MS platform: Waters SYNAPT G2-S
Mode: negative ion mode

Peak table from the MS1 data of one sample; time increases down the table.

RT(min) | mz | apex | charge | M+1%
12.92 | 600.781 | 2.3e2 | - | -
12.92 | 136.041 | 1.8e2 | - | -
12.92 | 206.897 | 1.8e2 | - | -
12.97 | 129.976 | 8.8e2 | - | -
12.97 | 501.849 | 2.0e2 | - | -
12.97 | 167.033 | 2.0e2 | - | -
13.05 | 356.160 | 2.7e2 | - | -
13.05 | 180.924 | 2.5e2 | - | -
13.05 | 326.902 | 1.3e2 | - | -
13.11 | 324.886 | 2.4e2 | - | -
13.19 | 293.178 | 1.1e3 | - | -
13.19 | 279.163 | 1.0e3 | - | -
13.19 | 183.012 | 7.3e2 | - | -
13.19 | 710.745 | 5.2e2 | - | -
13.19 | 689.833 | 4.4e2 | - | -
13.19 | 125.929 | 2.7e2 | - | -
13.19 | 307.195 | 2.1e2 | - | -
13.19 | 836.688 | 2.0e2 | - | -
13.25 | 321.209 | 1.2e3 | - | -
13.25 | 584.803 | 1.2e3 | - | -
13.25 | 196.946 | 9.4e2 | - | -
13.25 | 325.183 | 8.3e2 | - | -
13.25 | 570.830 | 7.2e2 | - | -
13.25 | 516.815 | 6.8e2 | - | -
13.25 | 820.712 | 6.2e2 | - | -
13.25 | 794.705 | 6.0e2 | - | -
13.25 | 848.719 | 5.3e2 | - | -
13.25 | 254.905 | 5.2e2 | - | -
13.25 | 333.938 | 5.0e2 | - | -
13.25 | 558.800 | 4.6e2 | - | -
13.25 | 425.257 | 4.5e2 | - | -
13.25 | 197.963 | 4.0e2 | - | -
13.25 | 406.850 | 3.5e2 | - | -
13.25 | 364.861 | 3.5e2 | - | -
13.25 | 349.911 | 2.2e2 | - | -
13.25 | 518.821 | 2.0e2 | - | -
13.31 | 798.797 | 1.4e3 | - | -
13.31 | 790.763 | 1.3e3 | 1 | 20
13.31 | 774.789 | 1.3e3 | - | -
13.31 | 736.751 | 1.2e3 | - | -
13.31 | 842.776 | 1.1e3 | - | -
13.31 | 706.802 | 9.5e2 | - | -
13.31 | 830.747 | 9.2e2 | - | -
13.31 | 668.763 | 7.8e2 | - | -
13.31 | 626.787 | 7.8e2 | - | -
13.31 | 832.790 | 7.6e2 | - | -
13.31 | 848.762 | 7.0e2 | - | -
13.31 | 849.765 | 6.9e2 | - | -
13.31 | 722.779 | 6.8e2 | - | -
13.31 | 553.858 | 6.7e2 | - | -
13.31 | 502.841 | 6.4e2 | - | -
13.31 | 654.788 | 5.7e2 | - | -
13.31 | 390.879 | 5.4e2 | - | -
13.31 | 104.954 | 5.1e2 | - | -
13.31 | 815.772 | 4.8e2 | - | -
13.31 | 696.771 | 4.5e2 | - | -
13.31 | 350.893 | 4.4e2 | - | -
13.31 | 822.759 | 4.2e2 | - | -
13.31 | 780.732 | 4.1e2 | - | -
13.31 | 780.783 | 3.7e2 | - | -
13.31 | 265.951 | 3.6e2 | - | -
13.31 | 515.128 | 3.3e2 | - | -
13.31 | 386.940 | 3.1e2 | - | -
13.39 | 526.852 | 1.3e3 | - | -
13.39 | 342.871 | 3.8e2 | - | -
13.44 | 686.734 | 9.5e2 | - | -
13.44 | 114.989 | 5.8e2 | - | -
13.52 | 200.881 | 1.4e3 | - | -
13.52 | 268.868 | 7.3e2 | - | -
13.52 | 135.971 | 7.1e2 | - | -
13.52 | 132.868 | 6.5e2 | - | -
13.52 | 336.856 | 6.1e2 | - | -
13.52 | 240.911 | 5.6e2 | - | -
13.52 | 324.863 | 5.2e2 | - | -
13.52 | 440.884 | 3.7e2 | - | -
13.52 | 136.863 | 3.4e2 | - | -
13.58 | 173.871 | 1.1e3 | - | -
13.58 | 184.877 | 7.7e2 | - | -
13.66 | 149.994 | 8.3e2 | - | -
13.66 | 238.078 | 7.9e2 | - | -
13.66 | 134.865 | 7.9e2 | - | -
13.66 | 217.860 | 7.5e2 | - | -
13.66 | 245.067 | 5.5e2 | - | -
13.66 | 261.850 | 5.5e2 | - | -
13.66 | 326.903 | 5.5e2 | - | -
13.66 | 185.884 | 5.3e2 | - | -
13.66 | 229.874 | 5.2e2 | - | -
13.66 | 342.823 | 5.1e2 | - | -
13.66 | 475.802 | 3.6e2 | - | -
13.66 | 265.827 | 3.5e2 | - | -
13.66 | 162.933 | 3.2e2 | - | -
13.66 | 329.839 | 2.9e2 | - | -
13.66 | 187.881 | 2.5e2 | - | -
13.72 | 194.905 | 1.2e3 | - | -
13.72 | 161.926 | 7.0e2 | - | -
13.72 | 135.902 | 6.3e2 | - | -
13.72 | 418.844 | 6.1e2 | - | -
13.72 | 206.972 | 5.9e2 | - | -
13.72 | 166.910 | 5.2e2 | - | -
13.72 | 247.894 | 4.5e2 | - | -
13.72 | 258.916 | 4.4e2 | - | -
13.72 | 375.844 | 2.8e2 | - | -
13.72 | 592.730 | 2.6e2 | - | -
13.72 | 469.779 | 2.6e2 | - | -
13.72 | 197.903 | 2.5e2 | - | -
13.72 | 550.803 | 2.4e2 | - | -
13.78 | 307.855 | 1.5e3 | 1 | 17
13.78 | 149.907 | 9.7e2 | - | -
13.78 | 278.853 | 8.1e2 | - | -
13.78 | 191.936 | 7.9e2 | - | -
13.78 | 218.867 | 7.8e2 | - | -
13.78 | 225.897 | 5.8e2 | - | -
13.78 | 233.930 | 5.5e2 | - | -
13.78 | 359.870 | 5.2e2 | - | -
13.78 | 339.827 | 4.3e2 | - | -
13.78 | 531.754 | 4.2e2 | - | -
13.78 | 437.847 | 4.2e2 | - | -
13.78 | 241.900 | 4.2e2 | - | -
13.78 | 379.816 | 3.3e2 | - | -
13.78 | 137.900 | 3.2e2 | - | -
13.78 | 227.895 | 3.0e2 | - | -
13.78 | 563.725 | 2.5e2 | - | -
13.78 | 637.724 | 2.2e2 | - | -
13.78 | 416.847 | 2.1e2 | - | -
13.85 | 488.827 | 1.3e3 | 1 | 30
13.85 | 150.915 | 1.1e3 | - | -
13.85 | 492.804 | 9.6e2 | - | -
13.85 | 167.918 | 8.1e2 | - | -
13.85 | 482.812 | 7.6e2 | - | -
13.85 | 350.858 | 7.2e2 | - | -
13.85 | 263.866 | 7.0e2 | - | -
13.85 | 117.936 | 6.8e2 | - | -
13.85 | 556.813 | 6.4e2 | - | -
13.85 | 427.857 | 6.2e2 | - | -
13.85 | 237.907 | 6.1e2 | - | -
13.85 | 395.780 | 6.1e2 | - | -
13.85 | 618.783 | 6.0e2 | - | -
13.85 | 605.757 | 4.9e2 | - | -
13.85 | 196.913 | 4.2e2 | - | -
13.85 | 595.694 | 4.1e2 | - | -
13.85 | 290.885 | 3.9e2 | - | -
13.85 | 537.768 | 3.7e2 | - | -
13.85 | 422.818 | 3.7e2 | - | -
13.85 | 311.832 | 3.6e2 | - | -
13.85 | 407.813 | 3.6e2 | - | -
13.85 | 527.816 | 3.3e2 | - | -
13.85 | 369.860 | 3.1e2 | - | -
13.85 | 582.768 | 2.7e2 | - | -
13.85 | 776.633 | 2.6e2 | - | -
13.85 | 501.859 | 2.4e2 | - | -
13.85 | 456.787 | 2.4e2 | - | -
13.85 | 463.763 | 2.4e2 | - | -
13.85 | 692.785 | 2.3e2 | - | -
13.85 | 241.905 | 2.2e2 | - | -
13.85 | 478.768 | 2.0e2 | - | -
13.85 | 413.834 | 1.8e2 | - | -
13.85 | 644.743 | 1.8e2 | - | -
13.85 | 457.791 | 1.8e2 | - | -
13.85 | 153.920 | 1.7e2 | - | -
13.85 | 601.816 | 1.6e2 | - | -
13.85 | 226.967 | 1.3e2 | - | -
13.85 | 634.761 | 1.3e2 | - | -
13.91 | 211.908 | 8.5e2 | - | -
13.91 | 143.936 | 7.7e2 | - | -
13.91 | 375.876 | 7.7e2 | - | -
13.91 | 149.928 | 3.0e2 | - | -
13.91 | 445.830 | 2.6e2 | - | -
13.91 | 595.799 | 1.4e2 | - | -
13.99 | 207.931 | 1.5e3 | - | -
13.99 | 624.803 | 4.7e2 | - | -
13.99 | 428.792 | 3.5e2 | - | -
13.99 | 491.806 | 3.0e2 | - | -
13.99 | 357.870 | 2.5e2 | - | -
13.99 | 591.719 | 2.5e2 | - | -
13.99 | 387.832 | 2.4e2 | - | -
13.99 | 414.825 | 2.2e2 | - | -
13.99 | 203.904 | 1.8e2 | - | -
13.99 | 511.817 | 1.6e2 | - | -
14.05 | 357.833 | 3.9e2 | - | -
14.05 | 241.883 | 3.7e2 | - | -
14.05 | 354.835 | 3.7e2 | - | -
14.05 | 388.800 | 3.3e2 | - | -
14.05 | 550.797 | 2.6e2 | - | -
14.05 | 631.712 | 2.3e2 | - | -
14.05 | 514.785 | 2.1e2 | - | -
14.05 | 245.876 | 1.9e2 | - | -
14.05 | 564.770 | 1.7e2 | - | -
14.13 | 398.864 | 3.3e2 | - | -
14.13 | 193.917 | 2.6e2 | - | -
14.13 | 303.912 | 2.4e2 | - | -
14.13 | 192.928 | 1.6e2 | - | -
14.18 | 329.871 | 7.6e2 | - | -
14.18 | 339.865 | 5.2e2 | - | -
14.18 | 233.933 | 3.2e2 | - | -
14.18 | 574.756 | 2.9e2 | - | -
14.18 | 563.831 | 2.4e2 | - | -
14.18 | 153.911 | 2.1e2 | - | -
14.18 | 229.914 | 1.7e2 | - | -
14.24 | 197.894 | 2.3e2 | - | -
14.32 | 307.889 | 3.7e2 | - | -
14.32 | 506.769 | 2.2e2 | - | -
14.32 | 340.864 | 2.0e2 | - | -
14.32 | 439.822 | 1.6e2 | - | -
14.37 | 466.851 | 1.8e2 | - | -
14.37 | 514.895 | 1.6e2 | - | -
14.45 | 565.803 | 1.2e2 | - | -
14.59 | 309.870 | 2.1e2 | - | -
14.59 | 633.791 | 9.3e1 | - | -
